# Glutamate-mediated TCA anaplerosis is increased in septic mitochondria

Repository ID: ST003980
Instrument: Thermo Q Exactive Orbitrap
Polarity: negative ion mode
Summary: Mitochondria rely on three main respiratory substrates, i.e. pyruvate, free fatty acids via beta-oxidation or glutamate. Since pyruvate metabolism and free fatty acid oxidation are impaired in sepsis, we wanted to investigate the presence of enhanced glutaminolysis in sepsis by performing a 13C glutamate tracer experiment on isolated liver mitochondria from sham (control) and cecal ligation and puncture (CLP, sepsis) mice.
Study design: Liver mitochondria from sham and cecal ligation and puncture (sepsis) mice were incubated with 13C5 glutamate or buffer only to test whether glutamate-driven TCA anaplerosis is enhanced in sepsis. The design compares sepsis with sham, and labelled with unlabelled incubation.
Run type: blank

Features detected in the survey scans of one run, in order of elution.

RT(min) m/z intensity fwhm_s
0.80 86.062 1.3e7 2
0.80 103.040 9.0e6 2
0.80 115.004 6.8e6 2
0.80 255.234 5.2e6 2
0.80 110.025 5.2e6 2
0.80 158.940 5.1e6 2
0.80 134.048 4.5e6 4
0.80 112.986 4.4e6 4
0.80 89.025 4.2e6 2
0.80 116.923 4.1e6 2
0.80 117.020 4.0e6 2
0.80 96.010 3.9e6 2
0.80 99.009 3.9e6 2
0.80 98.025 3.9e6 2
0.80 85.030 3.8e6 2
0.80 101.025 3.8e6 2
0.80 129.020 3.6e6 2
0.80 142.124 3.4e6 3
0.80 99.046 3.1e6 2
0.80 113.927 2.9e6 2
0.80 100.041 2.8e6 2
0.80 114.020 2.7e6 2
0.80 88.004 2.6e6 2
0.80 102.056 2.6e6 2
0.80 100.077 2.6e6 2
0.80 127.052 2.4e6 2
0.80 118.993 2.3e6 2
0.80 116.036 2.1e6 2
0.80 97.932 1.9e6 2
0.80 113.025 1.9e6 2
0.80 71.014 1.9e6 2
0.80 130.945 1.8e6 8
0.80 117.056 1.8e6 2
0.80 113.036 1.6e6 2
0.80 83.014 1.5e6 2
0.80 148.114 1.4e6 2
0.80 124.041 1.2e6 2
0.80 125.025 1.2e6 2
0.80 130.088 1.2e6 2
0.81 76.988 4.7e6 3
